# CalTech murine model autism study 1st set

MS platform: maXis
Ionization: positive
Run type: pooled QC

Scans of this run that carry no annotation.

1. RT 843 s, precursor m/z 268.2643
Peak m/z;Rel. Int.
80.9475;3870
97.1023;1188
98.9873;1111
129.0945;536
135.0059;1992
148.9360;920
186.1176;575
198.8701;1188
209.1914;1188
210.9946;843
214.2548;920
226.2516;3333
227.2623;804
268.2637;10000

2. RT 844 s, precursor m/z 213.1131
Peak m/z;Rel. Int.
97.1040;1290
111.1179;1003
116.0757;1147
119.0569;860
128.0621;573
130.0870;8994
131.0909;3262
132.0524;896
138.0962;609
170.1755;430
170.1977;789
171.1893;860
196.0773;717
213.1133;10000

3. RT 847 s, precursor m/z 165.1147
Peak m/z;Rel. Int.
80.9502;1418
117.9642;709
123.0954;1306
124.0901;2837
125.0683;1045
148.0538;448
148.0921;1716
165.1114;10000

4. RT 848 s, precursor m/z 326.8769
Peak m/z;Rel. Int.
90.9782;8071
135.0779;1166
139.0748;1390
150.1092;986
158.9657;10000
195.0039;986
209.0317;1076
220.8694;897
226.9496;1121
228.8996;986
230.8810;1211
238.8827;1479
251.8951;1076
251.9131;1211
252.1150;1031
256.1171;1076
261.8942;1031
262.8928;1121
267.0555;1345
269.0042;1256
325.2395;2018
325.3249;2018

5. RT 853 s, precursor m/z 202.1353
Peak m/z;Rel. Int.
82.9453;452
120.0593;6548
122.0566;1032
131.9727;742
133.9963;936
135.0875;1032
138.0681;1000
143.0832;839
151.9877;613
177.9777;1613
179.9859;1290
202.1344;10000

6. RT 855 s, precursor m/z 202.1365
Peak m/z;Rel. Int.
109.0791;1234
115.9805;925
116.9713;1101
120.0593;4890
122.0548;1101
133.9737;1013
135.0033;705
135.1523;617
143.1023;1366
146.0745;837
176.0837;1630
202.1373;10000

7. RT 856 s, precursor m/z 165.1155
Peak m/z;Rel. Int.
83.0646;497
120.0842;419
124.0872;2539
125.0865;681
148.0871;812
165.1133;10000

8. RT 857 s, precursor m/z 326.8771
Peak m/z;Rel. Int.
90.9777;7275
124.0874;982
135.0031;2142
137.0605;848
158.9419;1027
158.9655;10000
170.1158;893
190.9048;1920
207.0387;1161
208.8973;938
228.8969;848
232.8757;1473
235.8786;1652
260.9517;938
261.8948;1741
279.9086;938
283.1570;1116
283.3209;1071
286.9897;1116
302.9252;893
324.7735;982
325.1039;893

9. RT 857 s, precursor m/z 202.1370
Peak m/z;Rel. Int.
113.0794;789
120.0611;10000
121.0613;726
122.0847;820
149.9833;694
160.1194;568
160.1379;505
161.0900;631
169.9376;536
177.9843;757
179.9748;883
195.9919;536
197.9957;662
202.1363;3186

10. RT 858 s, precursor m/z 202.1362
Peak m/z;Rel. Int.
120.0596;3083
122.0536;1042
123.1135;583
128.1462;958
132.9894;917
145.0759;1375
159.9703;667
179.9781;1917
202.1351;10000

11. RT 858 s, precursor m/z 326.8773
Peak m/z;Rel. Int.
90.9765;10000
125.0173;755
135.0040;1547
140.8821;755
151.1156;906
154.1180;1245
158.9634;6567
163.0000;1207
188.9940;1321
192.0206;1019
194.1216;981
209.1525;792
215.8854;792
261.1420;868
261.8911;2000
266.1703;868
269.0124;1736
269.1373;830
282.9028;1207
283.1464;906
283.3158;792
325.2811;868

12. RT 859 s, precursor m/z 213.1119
Peak m/z;Rel. Int.
83.0888;547
130.0872;7578
131.0909;625
131.9295;547
133.0762;417
145.0386;521
153.0664;651
153.1651;703
154.0636;729
154.1706;573
170.1916;547
173.0978;625
205.0166;755
213.1132;10000

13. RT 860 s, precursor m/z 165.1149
Peak m/z;Rel. Int.
80.9455;1158
82.9465;884
91.9811;945
123.0925;915
124.0820;1036
138.1062;762
146.0638;823
148.0860;3262
148.1445;640
148.8130;854
149.9561;457
165.1138;10000

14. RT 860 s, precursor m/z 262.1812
Peak m/z;Rel. Int.
122.0652;294
126.0577;223
128.0625;482
133.0688;435
134.0992;294
165.0766;235
179.1105;399
182.2043;482
187.1159;258
191.0977;188
194.0128;235
196.8555;376
204.0601;282
204.1469;364
220.1204;517
233.9024;223
235.9022;352
243.8923;223
245.1524;282
246.0952;411
262.1816;10000

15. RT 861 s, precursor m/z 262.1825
Peak m/z;Rel. Int.
80.9481;211
107.9702;248
132.9799;165
135.0099;607
139.0765;239
148.0384;257
151.1137;285
161.0972;230
164.1091;248
165.0884;221
165.1126;165
179.0972;202
182.0855;276
189.0905;257
193.1006;239
203.1180;248
206.1212;257
218.1076;175
220.8637;303
223.0901;175
245.1606;230
262.1822;10000

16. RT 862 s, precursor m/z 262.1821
Peak m/z;Rel. Int.
80.9494;160
121.0689;256
135.0038;584
135.1165;192
136.1200;208
148.0330;192
160.0881;192
162.1016;176
190.9848;208
193.0808;176
194.0113;328
194.9635;136
196.9824;184
203.0632;152
207.9834;232
262.1803;10000

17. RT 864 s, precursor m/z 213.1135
Peak m/z;Rel. Int.
83.0851;601
84.0868;1201
97.0984;1351
111.1184;901
116.9734;721
130.0884;10000
131.9310;961
145.0396;1501
154.1693;360
170.0715;841
173.0835;901
184.0876;721
197.1222;540
213.1125;5435

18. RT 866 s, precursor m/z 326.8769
Peak m/z;Rel. Int.
90.9456;847
90.9785;10000
92.9795;909
120.9578;847
132.9900;1066
134.9996;721
158.9639;7334
175.9604;721
190.9046;1661
190.9704;784
198.0850;815
206.8973;1912
208.8908;878
260.9348;1411
263.8885;1160
266.8896;784
269.8629;909
283.1563;878
301.9502;878
325.1699;878
325.2056;847
325.2737;784

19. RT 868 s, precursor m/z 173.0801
Peak m/z;Rel. Int.
87.0469;842
131.9312;772
148.9770;632
158.9748;526
173.0809;10000

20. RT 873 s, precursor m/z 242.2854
Peak m/z;Rel. Int.
81.0692;367
90.9723;289
107.9694;604
140.8969;433
172.9769;289
176.0127;223
177.9831;367
184.2001;276
184.8879;249
198.9612;262
202.1380;407
210.9062;262
229.0366;249
242.2858;10000

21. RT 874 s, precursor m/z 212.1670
Peak m/z;Rel. Int.
97.1028;1058
123.1177;457
130.0580;477
130.0872;10000
131.0921;975
131.1210;394
131.9268;415
153.1694;540
170.0691;436
170.1898;975
171.0894;415
184.0313;581
212.1673;9463

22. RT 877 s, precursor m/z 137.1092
Peak m/z;Rel. Int.
81.0537;850
94.0637;784
137.1073;10000

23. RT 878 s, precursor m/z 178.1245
Peak m/z;Rel. Int.
91.0565;602
117.0603;201
119.0492;1019
136.0902;201
138.1044;273
162.1044;168
178.1244;10000

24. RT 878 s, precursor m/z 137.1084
Peak m/z;Rel. Int.
96.0790;823
120.0816;500
121.9769;1118
137.1088;10000

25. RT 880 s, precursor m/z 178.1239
Peak m/z;Rel. Int.
115.9794;234
119.0503;1699
133.0974;158
134.9869;172
178.1238;10000

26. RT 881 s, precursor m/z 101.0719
Peak m/z;Rel. Int.
89.0024;638
90.0029;274
97.0125;283
98.0106;712
101.0717;10000

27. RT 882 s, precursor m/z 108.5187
Peak m/z;Rel. Int.
77.0030;2093
84.0817;1628
89.0036;2171
98.0161;10000

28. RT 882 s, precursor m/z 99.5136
Peak m/z;Rel. Int.
79.0037;800
87.0045;552
88.0063;3406
89.0052;1007
96.0109;635
97.0121;10000
98.0069;1172

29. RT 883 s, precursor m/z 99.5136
Peak m/z;Rel. Int.
74.9383;565
77.9987;537
78.9570;386
83.9970;226
86.9279;264
87.0055;3757
87.1034;330
88.0060;4934
90.0008;311
90.9487;292
96.0103;3362
97.0103;10000
98.0090;1808

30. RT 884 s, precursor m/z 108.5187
Peak m/z;Rel. Int.
77.9995;1603
82.9984;1824
86.0077;4697
87.0046;10000
89.0923;1768
90.9501;1437
95.0375;3259
96.0093;6685
97.0102;3206
97.9462;1215
98.0149;3040
99.0208;2598
100.9501;1215
104.0173;2045
105.0166;1879
106.0154;1492

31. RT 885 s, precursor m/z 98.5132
Peak m/z;Rel. Int.
78.0005;850
79.0205;295
86.0082;295
87.0048;10000
87.0741;390
88.0059;1842
89.0099;401
90.9485;850
93.0043;390
94.0152;342
95.0125;272
96.0111;9893
97.0108;3035

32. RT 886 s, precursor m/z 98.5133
Peak m/z;Rel. Int.
77.9993;1792
82.9977;666
86.0069;1416
87.0051;10000
88.0069;1211
89.0056;859
89.9438;424
90.0109;920
95.0108;678
96.0105;9502
97.0105;3875

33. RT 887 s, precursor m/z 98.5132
Peak m/z;Rel. Int.
77.9995;521
84.0023;270
86.0068;975
87.0053;9585
88.0063;244
90.9498;890
92.8834;237
95.0141;930
96.0110;10000
97.0116;989

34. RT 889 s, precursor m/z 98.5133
Peak m/z;Rel. Int.
77.9996;780
86.0083;873
87.0057;10000
90.9489;363
95.0135;529
96.0106;6909
97.0093;259

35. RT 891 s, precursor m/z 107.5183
Peak m/z;Rel. Int.
84.0158;5688
86.0079;4509
87.0072;7842
89.9445;2255
89.9517;3235
93.0223;10000
98.0181;2744
100.9877;1274

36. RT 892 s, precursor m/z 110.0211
Peak m/z;Rel. Int.
77.9997;1200
86.0082;1307
87.0053;10000
90.9492;409
95.0127;686
96.0104;6504
98.0154;1008
99.0136;2505
99.9504;677
105.0164;628
108.0200;326
110.0214;244

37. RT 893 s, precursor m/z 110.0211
Peak m/z;Rel. Int.
78.0001;709
82.9974;201
86.0076;686
87.0053;10000
90.9479;227
95.0122;539
96.0104;6343
97.0100;249
98.0149;599
99.0143;2898
99.9486;384
105.0163;467
110.0205;258

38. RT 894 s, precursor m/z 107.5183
Peak m/z;Rel. Int.
78.0030;4395
86.0067;8789
87.0064;10000
88.9516;4834
93.0193;3076
97.0077;1978
97.9920;2966
98.0132;5933
99.0130;1648
104.0129;3406

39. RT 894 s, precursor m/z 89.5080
Peak m/z;Rel. Int.
77.9999;649
86.0071;868
87.0055;10000

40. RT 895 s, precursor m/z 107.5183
Peak m/z;Rel. Int.
86.0077;10000
87.9475;934
88.9518;989
92.9540;1263
93.0184;3735
97.9531;3132

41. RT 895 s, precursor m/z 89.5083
Peak m/z;Rel. Int.
77.9993;1065
86.0074;950
87.0055;10000

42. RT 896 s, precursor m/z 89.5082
Peak m/z;Rel. Int.
78.0000;848
86.0072;859
87.0054;10000

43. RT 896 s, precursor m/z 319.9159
Peak m/z;Rel. Int.
180.8909;3215
188.8844;1210
189.8768;2095
191.8827;1622
198.8551;1298
205.8984;3745
213.8889;1239
216.8876;1652
222.9014;2124
240.9117;2065
249.8893;2537
254.8555;1770
255.8968;1387
267.8989;10000
268.9037;2095
272.8556;2861
290.9114;2272
294.9487;1268
295.8915;9175
296.8132;1445
296.8951;2419
312.9161;1445

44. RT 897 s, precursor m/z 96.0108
Peak m/z;Rel. Int.
78.0018;1327
82.9970;369
86.0074;3428
87.0058;10000
88.9543;417
90.9472;1125
94.0143;202
94.0657;286
96.0106;3364

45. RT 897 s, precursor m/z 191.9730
Peak m/z;Rel. Int.
84.9579;1818
88.9545;3467
90.9492;2054
97.9695;1179
100.9444;1750
111.9841;1111
121.9676;1212
130.9685;1616
132.9597;4275
134.9753;1077
144.9469;1111
149.9683;1750
150.9696;5288
154.9741;1077
159.9686;1986
162.9899;1683
164.9846;10000
167.9755;2323
171.9884;1886
173.9589;1077
174.9812;1953
191.9766;1886

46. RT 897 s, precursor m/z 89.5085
Peak m/z;Rel. Int.
78.0002;707
86.0082;424
87.0054;10000
88.0062;227

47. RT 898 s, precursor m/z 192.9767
Peak m/z;Rel. Int.
90.9499;3127
107.0533;1201
113.9647;1927
128.0042;1312
130.9615;2766
132.9592;10000
141.9604;1564
148.9885;3408
149.9619;1340
149.9893;1592
150.9709;4666
152.9784;1425
153.9803;1257
155.9712;1118
164.9873;7456
167.9503;1118
167.9755;1201
168.9494;1592
171.9909;7568
172.9845;1312
173.9866;2012
192.9791;1564

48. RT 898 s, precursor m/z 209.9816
Peak m/z;Rel. Int.
81.0727;1025
84.9604;10000
85.9459;2090
90.9478;2622
97.1044;1353
98.0592;1353
102.9743;1353
112.9919;1025
116.9269;984
116.9746;1025
125.9875;2910
130.9723;1476
132.9307;1353
143.9982;2336
150.0745;1394
168.9465;1066
183.0208;1025
185.9679;1434
192.9823;1311
198.9684;1353
206.0338;1353
206.9785;1271

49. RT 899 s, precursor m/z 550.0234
Peak m/z;Rel. Int.
95.0113;675
115.9600;2200
116.9597;487
133.9702;1300
175.9899;938
202.9628;487
321.9352;512
386.4755;487
433.9505;487
509.2716;600
525.9927;662
526.5079;575
526.9919;10000
527.4983;2450
527.9922;600
534.2690;575
538.0098;575
538.5025;9712
538.9512;525
539.0068;2175
540.0009;512
540.5115;487

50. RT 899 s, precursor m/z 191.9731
Peak m/z;Rel. Int.
84.9361;1678
90.9028;2007
90.9495;5474
121.9639;2227
129.9966;2043
132.9605;8540
144.9784;2153
146.9767;2007
148.9911;3613
149.0138;2190
149.9645;1898
149.9846;1606
150.9103;2043
150.9704;9854
153.9751;2335
156.9675;1825
162.9930;1935
164.9849;10000
166.9809;1606
167.9710;2810
170.9576;2920
173.9861;2263

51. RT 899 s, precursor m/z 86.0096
Peak m/z;Rel. Int.
78.0000;10000
84.0857;1797
86.0080;9463

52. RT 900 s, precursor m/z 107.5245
Peak m/z;Rel. Int.
78.0012;1466
86.0087;3562
86.9795;309
87.0054;10000
88.0065;321
88.9556;699
89.9632;470
90.9477;378
91.9581;298
91.9820;515
92.0150;367
93.0200;286
95.0126;985
96.0105;8257
97.9522;1122
98.9496;321
99.0210;527
99.9495;1993
103.0212;470
105.0145;607
105.9398;836
106.0242;298

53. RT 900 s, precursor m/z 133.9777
Peak m/z;Rel. Int.
79.9976;408
81.9560;431
82.9591;326
86.0985;2319
90.0024;443
90.9044;1107
90.9488;10000
91.9514;385
92.9040;373
94.9403;350
98.0077;956
100.9439;2179
107.0140;909
108.9604;1235
109.0240;431
113.9643;5884
114.0113;350
114.9661;781
115.9655;559
117.9611;886
128.9527;303
131.9761;6665

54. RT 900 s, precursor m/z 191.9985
Peak m/z;Rel. Int.
88.9536;3372
100.9433;1610
105.9642;1985
108.9139;1349
111.0826;1385
113.9650;2023
116.9599;1686
128.0009;1910
130.9598;1536
132.9621;4683
142.9537;2922
148.9866;5317
150.9709;7114
155.9754;2434
164.9855;10000
166.9917;1461
167.9719;2546
171.9889;1760
172.9584;1385
173.9834;2847
178.9960;1648
180.8850;1423

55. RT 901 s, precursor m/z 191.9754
Peak m/z;Rel. Int.
84.9635;2030
112.9940;1758
123.9721;1970
130.9671;2394
131.9525;2030
134.9734;2181
146.9799;2030
148.9752;2181
149.0112;2424
149.9625;4424
150.9714;10000
153.9799;2091
155.9753;3848
164.0361;2122
164.9870;7817
166.9812;1515
167.9722;3696
171.9916;3333
173.9888;5059
174.9828;2303
190.0458;1909
191.9716;2939

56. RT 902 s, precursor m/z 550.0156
Peak m/z;Rel. Int.
74.9315;474
95.0097;600
115.9595;2207
166.9395;484
494.3312;435
497.8069;426
512.4611;397
518.0037;581
525.9948;726
526.4902;406
526.9945;10000
527.4993;1481
527.9966;997
529.6891;455
537.5018;997
538.5032;8521
538.8163;445
539.0031;1549
539.5027;813
540.0114;745
545.9695;620
550.0162;533
